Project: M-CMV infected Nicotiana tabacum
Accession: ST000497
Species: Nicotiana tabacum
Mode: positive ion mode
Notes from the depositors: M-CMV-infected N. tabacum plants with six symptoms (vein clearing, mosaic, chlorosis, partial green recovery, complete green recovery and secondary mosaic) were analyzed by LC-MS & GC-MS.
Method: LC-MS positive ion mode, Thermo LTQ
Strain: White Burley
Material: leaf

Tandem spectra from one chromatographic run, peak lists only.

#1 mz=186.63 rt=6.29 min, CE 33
87.86:5 151.05:11 153.87:17 155.15:24 168.18:31 168.96:100 170.03:10

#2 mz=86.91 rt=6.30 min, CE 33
86.05:7 86.87:100

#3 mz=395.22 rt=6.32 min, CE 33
152.91:100 264.19:4 264.95:26

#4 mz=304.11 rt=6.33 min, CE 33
199.06:24 270.92:4 286.37:27 286.97:100

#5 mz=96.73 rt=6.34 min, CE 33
54.93:1 68.98:2 96.87:100

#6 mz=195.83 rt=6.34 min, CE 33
163.09:7 163.94:100 181.63:5

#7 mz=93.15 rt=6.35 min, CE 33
60.86:8 80.88:1 85.07:1 92.85:100

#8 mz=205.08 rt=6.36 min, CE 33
168.99:10 169.94:32 186.12:67 187.15:100 187.92:5

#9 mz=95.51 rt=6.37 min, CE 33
94.87:100 95.93:85

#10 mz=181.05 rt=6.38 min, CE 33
133.01:62 133.98:100 135.03:20 148.91:26 162.02:7 163.08:36

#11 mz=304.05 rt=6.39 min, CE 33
199.02:20 286.73:100

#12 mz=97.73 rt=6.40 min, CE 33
54.94:2 68.96:2 69.92:1 97.91:100

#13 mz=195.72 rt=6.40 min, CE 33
163.79:100 181.72:5

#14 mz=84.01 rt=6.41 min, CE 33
83.88:100

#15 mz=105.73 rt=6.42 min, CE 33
59.82:4 72.93:3 77.09:1 86.92:4 87.91:8 88.98:3 105.96:100

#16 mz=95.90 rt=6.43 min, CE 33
94.89:100 95.92:82

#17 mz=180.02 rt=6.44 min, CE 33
132.05:10 133.00:54 133.96:39 135.02:19 147.96:6 151.03:7 161.05:6 162.19:19 163.05:100

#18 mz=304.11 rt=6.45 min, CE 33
199.07:18 286.79:100

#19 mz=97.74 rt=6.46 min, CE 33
54.93:1 68.87:1 70.00:1 97.88:100

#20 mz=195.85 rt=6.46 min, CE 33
163.89:100 181.61:4

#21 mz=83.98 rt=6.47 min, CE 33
83.87:100

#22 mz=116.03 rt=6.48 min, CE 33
83.85:100 96.87:12 97.93:4 115.95:91

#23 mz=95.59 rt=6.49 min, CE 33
94.95:100 95.88:74

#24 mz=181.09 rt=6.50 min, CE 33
132.92:64 134.04:100 134.98:22 149.05:10 161.98:7 163.00:28

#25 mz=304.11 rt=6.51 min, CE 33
198.98:21 286.30:14 286.92:100

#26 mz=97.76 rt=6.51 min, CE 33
54.82:1 68.81:2 69.99:1 97.93:100

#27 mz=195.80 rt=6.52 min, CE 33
163.88:100 181.69:5

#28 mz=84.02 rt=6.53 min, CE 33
83.00:2 83.82:100

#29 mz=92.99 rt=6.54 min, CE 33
60.99:2 63.77:2 64.99:1 74.00:1 74.95:5 92.87:100

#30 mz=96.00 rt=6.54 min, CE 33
79.02:1 95.87:100

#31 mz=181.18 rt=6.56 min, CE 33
133.00:60 133.97:100 134.98:26 149.10:10 161.92:6 163.01:26 163.97:4

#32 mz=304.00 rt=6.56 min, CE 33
199.13:21 286.07:19 286.85:100

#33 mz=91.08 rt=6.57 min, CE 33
89.93:100 90.92:23

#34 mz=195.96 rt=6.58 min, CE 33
163.89:100 181.80:4

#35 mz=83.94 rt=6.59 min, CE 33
54.96:1 65.90:1 83.77:100

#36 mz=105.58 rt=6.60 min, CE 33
58.93:1 59.89:3 72.85:14 73.98:1 77.02:3 86.91:4 87.94:11 88.97:13 89.96:1 105.95:100

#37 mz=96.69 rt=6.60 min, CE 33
54.95:1 68.93:1 96.88:100

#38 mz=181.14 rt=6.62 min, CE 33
133.02:58 133.95:100 134.98:23 149.06:12 161.92:5 163.00:30 164.02:5

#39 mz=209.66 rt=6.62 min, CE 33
134.13:7 164.01:6 176.90:5 177.85:100 191.17:5 192.22:8 192.93:30 195.68:5

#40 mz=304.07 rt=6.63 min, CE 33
199.12:19 286.31:23 286.96:100

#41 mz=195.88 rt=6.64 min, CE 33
163.28:11 163.93:100 181.78:4

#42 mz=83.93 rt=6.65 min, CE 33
83.08:3 83.91:100

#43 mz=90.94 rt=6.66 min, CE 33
61.88:5 90.94:100

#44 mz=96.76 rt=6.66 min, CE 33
78.88:1 96.94:100

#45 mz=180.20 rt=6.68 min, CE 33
131.97:6 133.00:72 134.06:100 135.08:20 161.04:6 161.97:12 163.01:67

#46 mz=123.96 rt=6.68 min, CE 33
67.93:10 106.91:100 123.96:74

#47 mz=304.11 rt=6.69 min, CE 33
199.12:18 286.90:100

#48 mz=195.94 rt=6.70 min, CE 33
163.74:100 181.59:5

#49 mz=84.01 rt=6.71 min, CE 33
83.91:100

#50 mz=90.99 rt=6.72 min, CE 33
61.89:3 90.96:100

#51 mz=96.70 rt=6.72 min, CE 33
69.04:1 78.91:1 96.98:100

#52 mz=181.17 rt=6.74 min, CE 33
132.10:4 132.88:53 133.97:100 134.97:30 148.88:17 161.93:6 162.93:23

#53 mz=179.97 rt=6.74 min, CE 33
132.02:28 133.06:99 134.07:62 135.03:16 144.94:4 146.88:13 147.90:5 150.98:13 152.05:7 161.11:15 162.23:32 163.10:100

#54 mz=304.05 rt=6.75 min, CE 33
199.08:23 286.29:22 286.98:100

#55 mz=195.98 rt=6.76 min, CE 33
163.16:8 163.94:100 181.67:5

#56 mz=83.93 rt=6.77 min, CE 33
83.89:100

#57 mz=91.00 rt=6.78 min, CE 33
61.92:2 90.83:100

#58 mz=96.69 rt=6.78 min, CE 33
54.90:1 69.08:1 78.94:1 97.00:100

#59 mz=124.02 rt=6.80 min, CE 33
67.98:8 106.98:100 123.90:84

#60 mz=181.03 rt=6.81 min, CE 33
133.05:67 134.04:100 135.10:21 148.83:13 162.17:6 163.06:29

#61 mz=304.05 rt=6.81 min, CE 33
199.07:21 286.14:14 286.88:100

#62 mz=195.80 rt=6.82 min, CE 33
162.93:13 163.90:100 177.19:5 178.05:5 181.63:6

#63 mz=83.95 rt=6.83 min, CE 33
83.91:100

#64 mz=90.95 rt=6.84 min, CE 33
61.86:5 72.03:1 72.94:2 90.92:100

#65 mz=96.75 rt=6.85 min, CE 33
67.95:1 69.01:1 78.89:2 96.95:100

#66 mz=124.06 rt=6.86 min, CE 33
67.89:8 107.01:100 124.00:65

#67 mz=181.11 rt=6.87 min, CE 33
133.06:68 134.01:100 135.11:22 148.90:9 162.18:8 163.04:24

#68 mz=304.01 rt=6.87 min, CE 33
198.98:19 286.85:100

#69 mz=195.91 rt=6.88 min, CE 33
162.87:21 163.86:100 177.13:10 178.04:9 179.14:5 181.68:6

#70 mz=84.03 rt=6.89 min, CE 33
65.96:1 83.84:100

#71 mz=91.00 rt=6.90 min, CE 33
72.06:1 73.03:5 73.93:2 90.90:100

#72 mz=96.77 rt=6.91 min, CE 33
78.85:2 96.92:100

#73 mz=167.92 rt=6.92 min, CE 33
83.87:12 120.96:43 122.01:25 122.99:9 130.95:5 131.81:8 134.93:16 138.98:19 140.05:30 148.91:41 149.85:100 151.03:59 168.05:5

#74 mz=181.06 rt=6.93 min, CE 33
132.97:65 134.00:100 135.00:25 148.94:4 162.04:7 162.95:25
